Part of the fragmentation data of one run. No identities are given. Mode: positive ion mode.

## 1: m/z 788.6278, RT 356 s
184.0729[17]
577.5202[3]
599.5067[2]
647.5007[56]
729.4888[2]
788.6208[100]

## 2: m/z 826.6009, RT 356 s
184.0728[17]
768.5494[82]
808.5893[3]
826.5907[100]

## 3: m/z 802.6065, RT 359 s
184.0734[18]
619.4655[7]
743.4596[7]
744.5508[100]

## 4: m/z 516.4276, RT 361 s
57.0736[4]
81.0718[4]
109.0981[4]
195.0435[3]
299.2081[5]
299.2271[7]
327.2570[60]
355.2856[90]
411.9813[7]
516.4285[100]

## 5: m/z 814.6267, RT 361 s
184.0736[19]
756.5503[100]

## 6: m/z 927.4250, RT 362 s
184.0729[16]
341.3082[7]
627.5334[24]
732.5537[24]
733.5551[100]
927.4249[58]

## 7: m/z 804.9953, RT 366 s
184.0731[83]
621.4682[11]
621.5085[17]
745.4847[100]

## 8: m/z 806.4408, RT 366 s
86.0984[4]
125.0002[10]
184.0736[100]
184.8502[4]
184.9624[8]
185.0685[4]
185.1685[4]
496.3369[8]
550.3265[4]
623.5006[4]
803.9771[25]

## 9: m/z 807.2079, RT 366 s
86.0983[3]
125.0004[7]
184.0736[100]
185.0760[5]
803.9709[5]

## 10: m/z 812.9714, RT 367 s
184.0747[12]
185.0765[4]
186.0797[4]
341.3047[9]
425.2642[4]
623.5062[16]
627.5307[100]
629.5047[48]
753.4898[9]
753.5223[7]
754.5955[4]

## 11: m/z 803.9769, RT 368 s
184.0733[57]
185.0770[5]
782.5650[100]
783.5705[98]
784.5740[13]

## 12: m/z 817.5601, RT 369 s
184.0736[17]
758.5646[11]
759.5715[100]
806.5695[5]

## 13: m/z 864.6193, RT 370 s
184.0736[10]
806.5677[100]
864.6185[16]

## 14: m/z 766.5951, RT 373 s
184.0719[58]
624.4988[5]
625.5032[17]
758.5652[100]

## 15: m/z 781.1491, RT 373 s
146.9803[17]
184.0718[77]
185.0738[14]
465.2327[6]
575.4947[25]
597.4794[94]
598.4840[15]
621.4828[5]
721.4725[100]
721.5117[6]
722.4609[14]
722.4852[7]
758.5671[36]
759.5643[77]
760.5687[87]
761.5779[40]
762.5744[9]
778.0396[4]

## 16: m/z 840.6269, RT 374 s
184.0727[13]
782.5635[100]
840.6182[17]

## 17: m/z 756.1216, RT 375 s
184.0732[100]
185.0724[11]
185.0811[5]

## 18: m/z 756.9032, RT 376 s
184.0722[100]
185.0753[25]
186.0756[11]
575.5081[6]

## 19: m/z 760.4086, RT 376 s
124.9998[5]
184.0732[100]
185.0760[28]
186.0774[8]

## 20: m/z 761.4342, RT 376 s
125.0000[5]
184.0728[100]
185.0761[35]
186.0776[22]

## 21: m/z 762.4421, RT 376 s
125.0003[4]
184.0728[100]
185.0763[41]
186.0772[40]
187.0803[9]
758.5731[3]
759.5548[3]
760.0818[4]

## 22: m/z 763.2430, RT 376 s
86.0980[3]
184.0734[100]
185.0736[49]
186.0779[64]
187.0796[18]
623.4981[7]
759.5406[4]
760.5892[12]

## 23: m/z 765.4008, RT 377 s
623.5013[24]
624.5051[100]

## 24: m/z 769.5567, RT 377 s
184.0728[23]
597.4846[12]
721.4707[18]
758.5663[100]
759.5783[8]
760.5735[11]
761.5699[4]
762.5814[4]

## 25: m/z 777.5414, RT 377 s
184.0695[2]
443.2448[2]
478.2567[2]
478.3242[10]
502.2610[3]
502.3257[15]
502.3570[2]
521.3023[2]
575.4955[4]
592.5247[4]
637.4100[3]
649.4193[5]
664.2604[4]
758.5669[5]
759.5724[2]
760.5822[3]
772.5029[2]
777.5385[100]

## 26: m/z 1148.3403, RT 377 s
184.0714[5]
597.4803[5]
721.4788[6]
758.5667[78]
759.5717[7]
780.5486[100]
781.5502[6]
1148.3367[22]

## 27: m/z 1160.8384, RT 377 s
184.0726[13]
575.4992[3]
598.4835[5]
721.4681[8]
722.4812[3]
758.5654[77]
759.5669[22]
770.5781[3]
780.5452[100]
781.5488[50]
782.5557[36]
782.6118[4]
783.5614[13]
784.5823[4]
804.5500[33]
805.5599[17]
806.5690[13]
1160.8330[69]

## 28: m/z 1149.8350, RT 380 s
184.0725[16]
746.5657[4]
758.5662[100]
759.5713[21]
760.5614[4]
781.5413[5]
781.5751[3]
782.5635[20]
783.5734[5]
784.5811[42]
785.5963[5]
808.5854[19]
1149.8319[9]

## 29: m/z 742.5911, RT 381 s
184.0723[14]
313.2759[4]
314.2750[5]
599.4968[7]
600.5026[14]
601.5059[100]

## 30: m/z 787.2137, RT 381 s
124.9995[4]
184.0729[100]
185.0756[30]
186.0775[12]

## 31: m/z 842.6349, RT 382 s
184.0735[12]
784.5812[100]
842.6329[14]

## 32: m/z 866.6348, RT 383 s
184.0726[11]
808.5820[100]
866.6347[18]

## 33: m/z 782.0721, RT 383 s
184.0727[100]
185.0780[6]
479.1890[3]
576.4925[8]
579.5307[6]
597.4664[4]
598.4769[14]
599.4961[5]
722.4694[13]
758.5586[12]
759.5763[12]
760.4899[6]
760.5754[21]
780.5583[7]

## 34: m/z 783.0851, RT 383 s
124.9998[4]
184.0728[100]
758.5582[7]
759.5701[6]
780.5461[9]
781.5506[11]

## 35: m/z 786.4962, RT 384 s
124.9994[4]
184.0730[100]
185.0760[29]
186.0768[10]
784.0590[4]

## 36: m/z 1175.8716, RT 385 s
184.0719[8]
758.5620[10]
759.5696[7]
781.5692[4]
782.5588[6]
784.5793[100]
785.5827[22]
787.5865[4]
806.5618[8]
808.5735[17]
809.5854[7]

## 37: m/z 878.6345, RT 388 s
184.0725[10]
820.5812[100]
878.6339[15]

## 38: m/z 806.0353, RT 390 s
184.0731[48]
185.0755[4]
623.4982[4]
784.5815[100]
785.5851[83]
786.5917[22]
796.5783[6]
797.5958[6]

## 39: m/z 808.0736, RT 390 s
184.0731[100]
624.5027[9]
748.4960[10]
784.5820[7]
785.5864[7]
806.5609[10]
808.0703[4]

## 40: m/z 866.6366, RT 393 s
184.0730[12]
808.5807[100]
866.6299[17]

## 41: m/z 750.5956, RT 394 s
184.0730[43]
266.2821[6]
279.2696[4]
280.2723[6]
364.2592[39]
365.2615[41]
366.2647[21]
385.2723[61]
386.2752[100]
387.2789[75]
509.2792[8]
510.2917[6]
556.5233[4]
607.5044[5]
608.5128[7]
609.5152[74]
732.5176[9]
748.1404[7]

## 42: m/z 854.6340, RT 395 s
184.0728[12]
796.5822[100]
854.6347[24]

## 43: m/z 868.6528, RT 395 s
184.0735[11]
810.5980[100]
868.6481[19]

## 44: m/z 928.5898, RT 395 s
184.0730[10]
734.5670[100]
928.5890[33]

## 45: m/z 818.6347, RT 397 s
184.0736[14]
760.5804[100]

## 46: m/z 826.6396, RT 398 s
184.0733[12]
766.5873[7]
768.5847[100]

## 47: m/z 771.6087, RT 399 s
184.0733[25]
577.5170[3]
599.4982[11]
723.4887[16]
760.5814[100]
761.5839[8]
762.5864[6]
763.5906[5]

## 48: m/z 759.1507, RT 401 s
124.9980[5]
184.0730[100]
185.0755[6]
740.6232[4]

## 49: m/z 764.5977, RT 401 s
184.0727[12]
185.0762[6]
186.0775[5]
187.0784[1]
579.5302[24]
762.1375[1]
762.5927[1]
764.5928[100]

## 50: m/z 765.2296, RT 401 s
86.0973[4]
98.9868[4]
124.9970[5]
126.9982[5]
184.0732[100]
185.0769[53]
186.0770[54]
187.0190[4]
187.0778[19]
188.0870[5]
579.5312[90]
580.5332[42]

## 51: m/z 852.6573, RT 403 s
184.0732[31]
651.5281[3]
794.6043[100]
834.5947[71]
835.5975[68]
836.5975[32]

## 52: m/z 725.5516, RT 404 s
203.1793[7]
266.2839[7]
267.2871[4]
269.2264[5]
270.2311[4]
279.2665[6]
280.2710[6]
361.2736[86]
362.2760[100]
364.2625[59]
365.2646[46]
439.3094[3]
484.2816[6]
485.2840[10]
583.5054[6]
584.5095[56]
707.5126[7]

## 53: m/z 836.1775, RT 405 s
125.0005[5]
184.0738[100]
185.0766[21]
832.9148[4]

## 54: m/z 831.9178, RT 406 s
184.0734[47]
185.0765[4]
810.5953[100]
811.6006[91]
812.6084[4]

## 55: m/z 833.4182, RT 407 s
184.0732[66]
185.0770[11]
628.5245[7]
649.5162[54]
650.5162[95]
673.5130[9]
773.5114[38]
774.5030[100]
786.6049[16]
787.5987[15]
797.4949[9]
808.5751[13]
809.5812[12]
810.5977[65]
811.5992[53]
812.6101[65]
813.6044[48]
814.6008[8]

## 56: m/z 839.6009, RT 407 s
184.0728[63]
185.0774[32]
186.0778[21]
187.0197[4]
187.0794[10]
189.0132[6]
506.3494[5]
528.3175[6]
653.5402[4]
786.6064[9]
810.5966[91]
810.6555[5]
810.6819[14]
811.6122[9]
822.5762[7]
833.5633[26]
834.6000[100]

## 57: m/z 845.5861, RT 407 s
184.0731[14]
786.5952[10]
787.6015[100]

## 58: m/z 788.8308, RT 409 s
86.0976[3]
124.9998[7]
184.0729[100]
185.0758[54]
186.0773[28]
786.0703[12]

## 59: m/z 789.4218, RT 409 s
124.9991[4]
184.0728[100]
185.0759[34]
186.0773[18]

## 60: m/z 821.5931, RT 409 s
184.0724[32]
506.3534[4]
524.3763[4]
526.3227[4]
627.5122[4]
649.5014[8]
652.5377[8]
773.5056[14]
808.5912[5]
809.5773[6]
810.5935[100]
811.6036[8]
812.5993[18]
813.6090[4]
814.5974[4]
821.5987[28]

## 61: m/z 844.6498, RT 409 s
184.0723[12]
786.5957[100]
844.6477[14]

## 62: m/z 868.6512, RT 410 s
184.0724[12]
810.5963[100]
868.6494[14]

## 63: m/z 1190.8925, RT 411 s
184.0727[7]
786.5964[100]
787.5971[17]
808.5779[47]
809.5798[26]
810.5958[38]
1190.8828[15]

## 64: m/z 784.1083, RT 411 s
184.0736[100]
185.0749[7]

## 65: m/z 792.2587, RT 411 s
651.5314[100]

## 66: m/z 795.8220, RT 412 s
184.0731[25]
786.5956[100]
787.5988[95]

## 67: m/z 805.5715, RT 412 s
184.0736[5]
502.3235[12]
506.2834[2]
506.3566[9]
603.5374[6]
663.4174[1]
663.4376[4]
664.2620[3]
664.5369[2]
665.4583[1]
765.4704[7]
769.5045[1]
786.5897[10]
787.5969[3]
787.6306[3]
788.5872[4]
789.6281[2]
805.5685[100]

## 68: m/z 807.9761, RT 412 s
184.0726[44]
185.0757[3]
786.5969[100]
787.5994[100]
788.6022[9]

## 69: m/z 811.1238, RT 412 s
125.0000[5]
184.0733[100]
807.9933[4]

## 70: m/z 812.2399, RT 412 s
124.9999[4]
184.0735[100]
185.0762[16]

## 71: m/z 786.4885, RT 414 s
86.0975[4]
124.9998[9]
184.0726[100]
184.9616[6]
524.3690[7]
784.0712[20]

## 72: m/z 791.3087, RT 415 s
125.0039[4]
184.0724[100]
185.0753[39]
186.0760[41]
187.0259[4]
187.0803[10]
524.3615[4]
605.5520[19]
606.5536[9]
651.5396[4]
774.5994[7]
775.5897[6]
776.5636[5]
777.5831[5]
786.5934[60]
787.6003[25]
788.6081[13]
789.6124[5]

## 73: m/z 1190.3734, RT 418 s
184.0721[16]
575.5464[10]
746.6041[14]
774.5777[18]
774.6055[22]
776.6074[9]
786.6010[100]
787.5971[30]
796.5728[9]
800.6023[12]
808.5726[32]
810.5867[12]
812.6113[23]
813.5994[6]
813.6208[25]
835.6534[6]
838.6078[13]
1190.3778[18]

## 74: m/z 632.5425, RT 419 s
135.1209[4]
161.1280[4]
261.2187[10]
335.2571[75]
337.2724[93]
339.2878[4]
597.4835[75]
615.4936[100]

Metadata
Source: Mus musculus
Material: Plasma
Genotype: db/db diabetic
Method: positive ion mode
Health: diabetic
Title: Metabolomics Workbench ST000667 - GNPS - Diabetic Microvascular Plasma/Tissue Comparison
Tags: Metabolomics Workbench, ST000667, MS analysis
Accession: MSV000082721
